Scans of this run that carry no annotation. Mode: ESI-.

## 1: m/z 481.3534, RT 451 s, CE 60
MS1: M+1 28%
57.9716 (I=749); 89.8859 (I=931); 134.0246 (I=868); 271.8577 (I=914); 358.2148 (I=1000)

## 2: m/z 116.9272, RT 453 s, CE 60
99.9244 (I=1000); 100.9245 (I=118); 116.9272 (I=141)

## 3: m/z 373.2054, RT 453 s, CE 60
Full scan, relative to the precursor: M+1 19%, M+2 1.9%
79.9559 (I=1000); 92.3398 (I=53); 92.3447 (I=48)

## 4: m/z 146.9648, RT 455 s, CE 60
61.9869 (I=1000); 87.9239 (I=44)

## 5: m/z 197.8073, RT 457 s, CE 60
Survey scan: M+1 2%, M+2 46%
61.9869 (I=1000); 160.8412 (I=68); 162.8377 (I=228)

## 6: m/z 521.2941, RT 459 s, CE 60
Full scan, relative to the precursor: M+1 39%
63.9679 (I=56); 74.0596 (I=67); 78.9575 (I=356); 79.9560 (I=1000); 95.9505 (I=82); 96.9589 (I=799)
135.9572 (I=80); 151.0076 (I=98)

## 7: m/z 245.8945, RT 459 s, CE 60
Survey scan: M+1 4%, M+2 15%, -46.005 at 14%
59.2069 (I=48); 61.9869 (I=1000); 66.7669 (I=50); 83.8113 (I=49); 128.7110 (I=49); 149.4776 (I=48)
194.7507 (I=63)

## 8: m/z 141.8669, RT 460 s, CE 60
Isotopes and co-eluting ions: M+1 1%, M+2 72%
55.3221 (I=1000); 61.4868 (I=855); 62.7479 (I=814); 67.0116 (I=752); 72.2036 (I=815); 82.8695 (I=906)
86.9569 (I=956)

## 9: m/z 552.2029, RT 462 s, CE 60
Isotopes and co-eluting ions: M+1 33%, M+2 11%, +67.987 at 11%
61.0685 (I=41); 61.9869 (I=78); 78.9576 (I=1000); 96.9585 (I=93); 99.9245 (I=66); 130.1504 (I=45)
251.0787 (I=48)

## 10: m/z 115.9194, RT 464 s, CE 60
99.9244 (I=1000); 115.9194 (I=80)

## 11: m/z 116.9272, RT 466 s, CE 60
99.9244 (I=1000); 100.9245 (I=118); 116.9272 (I=135)

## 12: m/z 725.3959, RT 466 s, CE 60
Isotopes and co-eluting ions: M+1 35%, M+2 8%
162.9348 (I=712); 165.0647 (I=962); 521.9836 (I=799); 522.3159 (I=1000); 546.2233 (I=941)

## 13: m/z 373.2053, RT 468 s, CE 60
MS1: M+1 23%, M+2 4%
79.9559 (I=1000); 92.3414 (I=44)

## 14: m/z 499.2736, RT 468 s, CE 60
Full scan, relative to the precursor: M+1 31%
79.9557 (I=129); 96.9587 (I=1000)

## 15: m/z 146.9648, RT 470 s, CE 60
61.9869 (I=1000); 87.9239 (I=47)

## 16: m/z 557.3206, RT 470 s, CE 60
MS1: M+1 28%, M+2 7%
61.9869 (I=1000)

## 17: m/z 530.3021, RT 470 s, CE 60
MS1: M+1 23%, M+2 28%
61.9869 (I=138); 78.9576 (I=1000); 247.7647 (I=78); 262.1453 (I=78); 265.8527 (I=75)

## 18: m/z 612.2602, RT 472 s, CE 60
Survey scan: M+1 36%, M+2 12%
99.9244 (I=800); 116.9273 (I=1000); 295.2249 (I=44); 367.1308 (I=52); 462.3071 (I=50); 556.1771 (I=47)

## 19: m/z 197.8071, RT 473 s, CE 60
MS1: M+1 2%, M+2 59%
61.9869 (I=1000); 160.8413 (I=169); 162.8381 (I=387)

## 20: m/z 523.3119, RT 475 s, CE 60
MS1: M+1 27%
61.9871 (I=226); 78.9575 (I=179); 96.9587 (I=1000); 186.8261 (I=144); 199.9273 (I=126)

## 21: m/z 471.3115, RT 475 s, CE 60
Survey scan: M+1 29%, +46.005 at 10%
138.8383 (I=859); 181.0125 (I=1000); 194.9727 (I=898); 231.0859 (I=871)

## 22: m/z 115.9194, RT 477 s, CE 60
99.9244 (I=1000); 115.9194 (I=77)

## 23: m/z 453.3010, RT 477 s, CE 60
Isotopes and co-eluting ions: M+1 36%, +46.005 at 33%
73.9221 (I=747); 199.7606 (I=797); 403.0111 (I=1000); 411.7374 (I=930)

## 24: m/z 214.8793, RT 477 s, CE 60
61.9869 (I=645); 73.9236 (I=56); 122.8929 (I=1000); 125.8718 (I=80); 126.8793 (I=109); 144.0079 (I=864)

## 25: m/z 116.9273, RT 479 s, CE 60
99.9244 (I=1000); 100.9245 (I=117); 116.9272 (I=123)

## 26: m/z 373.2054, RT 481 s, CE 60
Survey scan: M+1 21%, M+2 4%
79.9559 (I=1000)

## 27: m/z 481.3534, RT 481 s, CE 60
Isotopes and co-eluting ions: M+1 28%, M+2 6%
53.4258 (I=213); 58.4215 (I=228); 59.9516 (I=209); 60.9422 (I=218); 75.0951 (I=218); 92.3390 (I=249)
92.3441 (I=1000); 119.7235 (I=230); 205.6479 (I=261); 293.5363 (I=297)

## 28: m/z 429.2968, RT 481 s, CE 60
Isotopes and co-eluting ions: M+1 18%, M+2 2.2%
50.0400 (I=117); 72.0440 (I=156); 74.0234 (I=269); 87.0549 (I=1000); 99.0547 (I=647); 396.6519 (I=141)

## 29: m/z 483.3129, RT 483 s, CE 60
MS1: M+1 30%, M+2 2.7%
73.1317 (I=217); 92.3407 (I=1000); 92.6954 (I=241); 104.1539 (I=194); 173.7525 (I=217); 189.7710 (I=232)
277.5854 (I=191); 313.1118 (I=208); 316.5421 (I=221); 364.5037 (I=204)

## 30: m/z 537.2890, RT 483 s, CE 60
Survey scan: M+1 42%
79.9561 (I=160); 95.9508 (I=123); 96.9587 (I=1000)

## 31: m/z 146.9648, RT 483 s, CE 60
61.9869 (I=1000)

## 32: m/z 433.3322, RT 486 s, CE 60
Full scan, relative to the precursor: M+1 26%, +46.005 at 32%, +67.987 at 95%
54.6814 (I=206); 79.2048 (I=204); 79.9556 (I=236); 85.1644 (I=224); 92.3444 (I=1000); 108.3728 (I=253)
122.8015 (I=210); 250.3839 (I=234); 427.5511 (I=225)

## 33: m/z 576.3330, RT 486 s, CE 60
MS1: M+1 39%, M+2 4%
116.9265 (I=75); 140.0495 (I=1000); 142.0653 (I=165); 147.1138 (I=73); 229.7688 (I=69); 364.0007 (I=78)

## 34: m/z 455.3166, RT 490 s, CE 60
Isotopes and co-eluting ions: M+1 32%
83.0488 (I=369); 92.0185 (I=232); 105.0173 (I=271); 144.1164 (I=214); 216.9257 (I=279); 369.9484 (I=249)
443.7675 (I=249); 455.3151 (I=1000)

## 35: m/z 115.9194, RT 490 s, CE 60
99.9243 (I=1000); 115.9194 (I=98)

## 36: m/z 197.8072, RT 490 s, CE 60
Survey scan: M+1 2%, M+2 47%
61.9869 (I=1000); 160.8410 (I=197); 162.8380 (I=444)

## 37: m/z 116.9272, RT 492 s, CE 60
99.9244 (I=1000); 100.9245 (I=131); 116.9272 (I=138)

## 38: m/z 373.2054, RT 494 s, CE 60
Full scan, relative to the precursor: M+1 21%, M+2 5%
79.9559 (I=1000)

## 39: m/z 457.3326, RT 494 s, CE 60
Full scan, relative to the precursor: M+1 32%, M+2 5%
79.9550 (I=402); 81.0909 (I=406); 167.0160 (I=413); 171.9966 (I=474); 215.1651 (I=434); 457.3290 (I=1000)

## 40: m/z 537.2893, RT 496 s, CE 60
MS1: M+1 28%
56.9187 (I=63); 61.9868 (I=98); 78.9575 (I=76); 79.9558 (I=249); 95.9507 (I=91); 96.9588 (I=1000)
171.8318 (I=76); 403.0753 (I=65); 440.9346 (I=64); 521.3631 (I=78)

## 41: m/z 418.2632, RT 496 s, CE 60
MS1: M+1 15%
52.8209 (I=439); 55.6425 (I=423); 60.2201 (I=552); 99.9246 (I=1000); 168.7778 (I=527); 190.9474 (I=542)
231.3445 (I=514); 258.5253 (I=483)

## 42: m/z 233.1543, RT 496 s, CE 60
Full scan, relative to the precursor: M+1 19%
62.3280 (I=218); 78.8675 (I=224); 92.3418 (I=841); 97.8567 (I=230); 233.1542 (I=1000)

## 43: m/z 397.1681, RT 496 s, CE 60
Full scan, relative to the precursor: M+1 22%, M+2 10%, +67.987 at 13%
99.9245 (I=1000); 115.9194 (I=146); 116.9270 (I=826); 161.0736 (I=64); 343.2775 (I=68)

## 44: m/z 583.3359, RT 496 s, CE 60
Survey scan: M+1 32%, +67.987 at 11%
61.9869 (I=1000); 92.3400 (I=68)

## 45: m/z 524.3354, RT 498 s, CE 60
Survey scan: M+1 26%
78.9576 (I=1000)

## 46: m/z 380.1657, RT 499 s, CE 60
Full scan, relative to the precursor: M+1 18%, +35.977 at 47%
51.0285 (I=96); 62.9538 (I=105); 70.9109 (I=103); 96.9585 (I=209); 99.9243 (I=1000); 107.0317 (I=110)
319.8704 (I=129); 356.2587 (I=118)

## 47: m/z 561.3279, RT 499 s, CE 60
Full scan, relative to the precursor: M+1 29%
61.9871 (I=605); 119.8727 (I=777); 260.1249 (I=829); 263.2890 (I=668); 447.1634 (I=755); 521.3694 (I=1000)

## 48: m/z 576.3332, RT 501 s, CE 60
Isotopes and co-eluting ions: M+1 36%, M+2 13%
78.1002 (I=83); 111.0700 (I=83); 129.1602 (I=83); 140.0495 (I=1000); 142.0648 (I=171); 168.0449 (I=100)
234.0064 (I=94); 289.0828 (I=87)

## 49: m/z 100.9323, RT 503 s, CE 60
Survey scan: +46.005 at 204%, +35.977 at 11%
72.0520 (I=130); 100.9321 (I=1000)

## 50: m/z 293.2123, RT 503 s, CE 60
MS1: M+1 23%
59.6439 (I=79); 70.8621 (I=60); 79.9557 (I=111); 86.3666 (I=75); 92.3448 (I=302); 96.1037 (I=66)
96.9586 (I=1000); 202.4748 (I=74)

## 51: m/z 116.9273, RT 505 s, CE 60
99.9244 (I=1000); 100.9245 (I=112); 116.9271 (I=142)

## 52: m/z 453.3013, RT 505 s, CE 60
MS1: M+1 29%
66.9799 (I=750); 119.8805 (I=982); 119.9260 (I=842); 162.0484 (I=1000); 233.0669 (I=867); 249.0042 (I=913)
272.6996 (I=964)

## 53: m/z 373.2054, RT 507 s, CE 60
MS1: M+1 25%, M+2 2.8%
79.9559 (I=1000); 92.3399 (I=40)

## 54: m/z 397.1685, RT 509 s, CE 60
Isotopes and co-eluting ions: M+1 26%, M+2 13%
74.0234 (I=67); 86.0065 (I=86); 99.9243 (I=1000); 110.0720 (I=61); 115.9193 (I=134); 116.9272 (I=848)
142.8773 (I=60)

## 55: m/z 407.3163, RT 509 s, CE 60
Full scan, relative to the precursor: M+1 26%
59.1351 (I=297); 64.8089 (I=363); 92.3400 (I=1000); 139.6969 (I=400); 158.1083 (I=334); 168.9032 (I=345)

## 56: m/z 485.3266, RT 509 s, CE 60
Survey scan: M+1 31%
64.0112 (I=864); 159.9205 (I=835); 184.1079 (I=881); 204.0007 (I=844); 252.2028 (I=900); 403.7988 (I=1000)

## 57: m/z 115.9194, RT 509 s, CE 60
99.9244 (I=1000); 115.9193 (I=109)

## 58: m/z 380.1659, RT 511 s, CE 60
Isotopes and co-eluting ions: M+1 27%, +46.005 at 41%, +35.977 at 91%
52.9621 (I=88); 89.8602 (I=91); 99.9243 (I=1000); 257.3051 (I=105)

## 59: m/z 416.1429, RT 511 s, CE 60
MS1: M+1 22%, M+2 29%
57.0400 (I=76); 61.9868 (I=86); 84.0574 (I=74); 91.8974 (I=91); 99.9243 (I=1000); 100.9242 (I=94)
118.8985 (I=564); 174.0371 (I=89); 278.0195 (I=94)

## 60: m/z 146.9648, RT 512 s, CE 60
61.9869 (I=1000)

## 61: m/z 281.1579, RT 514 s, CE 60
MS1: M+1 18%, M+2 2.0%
51.9839 (I=742); 66.0198 (I=694); 79.9633 (I=922); 196.8029 (I=1000); 218.9851 (I=894); 251.2817 (I=917)

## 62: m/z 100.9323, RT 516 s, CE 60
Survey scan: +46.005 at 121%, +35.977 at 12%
99.9243 (I=1000); 100.9244 (I=85); 100.9321 (I=55); 100.9596 (I=39)

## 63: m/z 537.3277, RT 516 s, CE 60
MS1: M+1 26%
53.8933 (I=349); 54.0604 (I=344); 78.9573 (I=1000); 96.9586 (I=640); 152.8405 (I=481); 264.2003 (I=455)
271.1762 (I=471); 274.1658 (I=440); 309.8468 (I=507); 335.8521 (I=464)

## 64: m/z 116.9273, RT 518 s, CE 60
99.9244 (I=1000); 100.9245 (I=124); 116.9271 (I=137)

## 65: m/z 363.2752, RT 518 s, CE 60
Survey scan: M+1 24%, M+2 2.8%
51.0890 (I=345); 68.5662 (I=406); 72.4545 (I=446); 74.1900 (I=410); 89.9966 (I=416); 96.9585 (I=1000)
99.9246 (I=618); 108.3986 (I=486); 120.6980 (I=397)

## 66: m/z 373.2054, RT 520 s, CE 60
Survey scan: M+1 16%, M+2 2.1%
79.9558 (I=1000)

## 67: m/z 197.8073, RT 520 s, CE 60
61.9869 (I=1000); 84.1061 (I=70); 103.1214 (I=70); 129.9917 (I=70); 148.8663 (I=76); 160.8411 (I=101)
162.8385 (I=290)

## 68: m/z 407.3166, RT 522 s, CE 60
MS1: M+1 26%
50.0385 (I=744); 79.9561 (I=842); 303.9703 (I=990); 336.0303 (I=1000); 407.3219 (I=953)

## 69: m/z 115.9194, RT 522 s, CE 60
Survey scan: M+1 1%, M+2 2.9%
99.9243 (I=1000); 115.9193 (I=109)

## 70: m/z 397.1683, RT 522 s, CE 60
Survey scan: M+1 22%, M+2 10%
98.1231 (I=224); 99.9245 (I=1000); 114.9777 (I=205); 116.9271 (I=957); 148.1662 (I=227); 208.1249 (I=199)

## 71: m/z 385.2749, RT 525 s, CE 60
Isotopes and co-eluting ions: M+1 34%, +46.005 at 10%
73.8939 (I=707); 86.0611 (I=683); 99.9240 (I=946); 135.0446 (I=1000); 152.0898 (I=683); 332.7228 (I=780)
371.0735 (I=838)

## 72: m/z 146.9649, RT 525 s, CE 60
61.9869 (I=1000)

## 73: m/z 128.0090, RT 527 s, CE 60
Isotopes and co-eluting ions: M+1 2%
57.7638 (I=837); 79.4132 (I=901); 92.2230 (I=975); 120.7803 (I=1000)

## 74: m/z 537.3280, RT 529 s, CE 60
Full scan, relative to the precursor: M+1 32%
61.9869 (I=199); 79.9559 (I=1000); 95.9510 (I=488); 96.9588 (I=795); 314.2423 (I=261); 320.7235 (I=285)
340.3149 (I=276); 390.9083 (I=218); 450.0024 (I=235); 521.3705 (I=310)

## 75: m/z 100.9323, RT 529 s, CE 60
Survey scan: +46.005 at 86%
83.9295 (I=75); 100.9321 (I=1000)

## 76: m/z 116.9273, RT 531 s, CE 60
99.9244 (I=1000); 100.9245 (I=117); 116.9271 (I=125)

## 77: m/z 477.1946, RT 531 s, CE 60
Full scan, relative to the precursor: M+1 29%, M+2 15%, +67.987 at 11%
61.9869 (I=150); 78.9574 (I=194); 99.9243 (I=1000); 116.9270 (I=563); 378.4031 (I=99); 417.8974 (I=114)
431.3475 (I=94)

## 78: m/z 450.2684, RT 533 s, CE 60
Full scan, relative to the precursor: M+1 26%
63.9609 (I=259); 69.9510 (I=142); 78.9576 (I=1000); 99.9847 (I=160); 213.7514 (I=128); 319.7011 (I=127)
357.2019 (I=123); 434.8290 (I=135)

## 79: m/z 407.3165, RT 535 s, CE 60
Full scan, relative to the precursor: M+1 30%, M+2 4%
81.0331 (I=1000); 119.9494 (I=570); 122.0360 (I=608); 142.1709 (I=583); 176.1401 (I=580)

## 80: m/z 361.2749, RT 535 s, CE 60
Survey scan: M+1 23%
59.5155 (I=379); 72.7713 (I=380); 92.3398 (I=1000); 92.3454 (I=977); 96.1679 (I=438); 135.0441 (I=580)
250.3891 (I=406); 273.8303 (I=447)

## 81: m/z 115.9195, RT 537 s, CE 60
99.9244 (I=1000); 115.9194 (I=110)

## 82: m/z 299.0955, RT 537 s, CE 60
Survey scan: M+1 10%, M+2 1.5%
99.9244 (I=944); 115.9192 (I=179); 116.9272 (I=1000); 117.9269 (I=44)

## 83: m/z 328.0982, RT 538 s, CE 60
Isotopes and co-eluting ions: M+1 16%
98.8804 (I=41); 99.9243 (I=1000); 100.9243 (I=59); 101.0222 (I=43); 110.1147 (I=42); 210.1887 (I=41)

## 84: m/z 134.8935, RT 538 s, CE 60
99.9244 (I=1000); 100.9245 (I=107); 134.8934 (I=372)

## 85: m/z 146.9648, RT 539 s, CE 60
61.9869 (I=1000); 87.9238 (I=52)

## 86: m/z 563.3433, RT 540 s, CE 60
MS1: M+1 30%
50.0311 (I=685); 72.9688 (I=936); 114.8517 (I=791); 137.9983 (I=912); 458.3172 (I=1000)

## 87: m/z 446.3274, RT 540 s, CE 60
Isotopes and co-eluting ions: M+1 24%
55.5305 (I=234); 79.7801 (I=223); 91.3632 (I=260); 92.3423 (I=1000); 399.8547 (I=274)

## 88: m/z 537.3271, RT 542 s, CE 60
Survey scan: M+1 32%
61.9866 (I=117); 79.9558 (I=861); 95.9509 (I=1000); 96.9584 (I=732); 150.0076 (I=112)

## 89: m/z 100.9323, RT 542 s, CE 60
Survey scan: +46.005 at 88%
99.9244 (I=1000); 100.9245 (I=89); 100.9322 (I=62); 100.9596 (I=19)

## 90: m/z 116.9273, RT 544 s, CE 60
99.9245 (I=1000); 100.9246 (I=125); 116.9272 (I=140)

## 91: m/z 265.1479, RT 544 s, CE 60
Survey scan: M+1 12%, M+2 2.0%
79.9560 (I=194); 95.9507 (I=44); 96.9587 (I=1000)

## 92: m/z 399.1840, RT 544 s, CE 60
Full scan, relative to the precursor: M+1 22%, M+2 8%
99.9244 (I=1000); 100.9245 (I=80); 100.9321 (I=64); 115.9194 (I=252); 116.9272 (I=903)

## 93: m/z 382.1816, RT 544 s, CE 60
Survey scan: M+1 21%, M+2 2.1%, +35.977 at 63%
53.0549 (I=47); 96.9586 (I=96); 99.9244 (I=1000); 114.8647 (I=56); 116.9266 (I=64); 223.7768 (I=62)

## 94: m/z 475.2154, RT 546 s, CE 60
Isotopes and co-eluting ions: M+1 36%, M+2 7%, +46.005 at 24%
99.9244 (I=1000); 115.9193 (I=145); 116.9272 (I=989)

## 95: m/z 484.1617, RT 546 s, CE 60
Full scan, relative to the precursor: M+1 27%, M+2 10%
57.0270 (I=74); 61.9869 (I=154); 93.0953 (I=96); 99.9244 (I=921); 115.9195 (I=132); 116.9273 (I=1000)
357.4012 (I=90)

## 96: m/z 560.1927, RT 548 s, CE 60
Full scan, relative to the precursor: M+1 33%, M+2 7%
61.9869 (I=91); 99.9243 (I=865); 100.9325 (I=47); 115.9192 (I=202); 116.9271 (I=1000); 179.7991 (I=43)
344.8532 (I=52); 366.9050 (I=49); 385.1456 (I=48); 422.9011 (I=45)

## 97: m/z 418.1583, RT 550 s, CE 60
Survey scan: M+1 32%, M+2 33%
61.9869 (I=181); 99.9243 (I=1000); 118.8984 (I=359); 189.7994 (I=90); 266.2853 (I=88); 377.1986 (I=110)

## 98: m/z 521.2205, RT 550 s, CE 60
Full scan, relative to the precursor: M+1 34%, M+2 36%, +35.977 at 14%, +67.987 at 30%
61.9870 (I=881); 79.9557 (I=803); 125.9676 (I=820); 342.1815 (I=1000); 373.0993 (I=867)

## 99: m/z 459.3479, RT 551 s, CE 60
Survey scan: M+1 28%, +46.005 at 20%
58.1462 (I=249); 62.1307 (I=174); 83.5704 (I=222); 92.3423 (I=1000); 92.6471 (I=222); 167.0470 (I=245)
173.9577 (I=271); 186.0985 (I=302); 320.4190 (I=226)

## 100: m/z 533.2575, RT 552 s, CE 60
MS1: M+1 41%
79.9559 (I=1000); 83.0486 (I=157); 95.9506 (I=171); 96.9586 (I=522); 163.0054 (I=126); 406.3351 (I=104)

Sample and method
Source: Rattus norvegicus
Mass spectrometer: Thermo Q Exactive Orbitrap
Time: 2 weeks
Material: feces
Treatment: Rhododendron molle extract
Dose: 0.07875 g/kg body weight
Health: CCl4-induced liver fibrosis
Run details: sample source: RM
Study: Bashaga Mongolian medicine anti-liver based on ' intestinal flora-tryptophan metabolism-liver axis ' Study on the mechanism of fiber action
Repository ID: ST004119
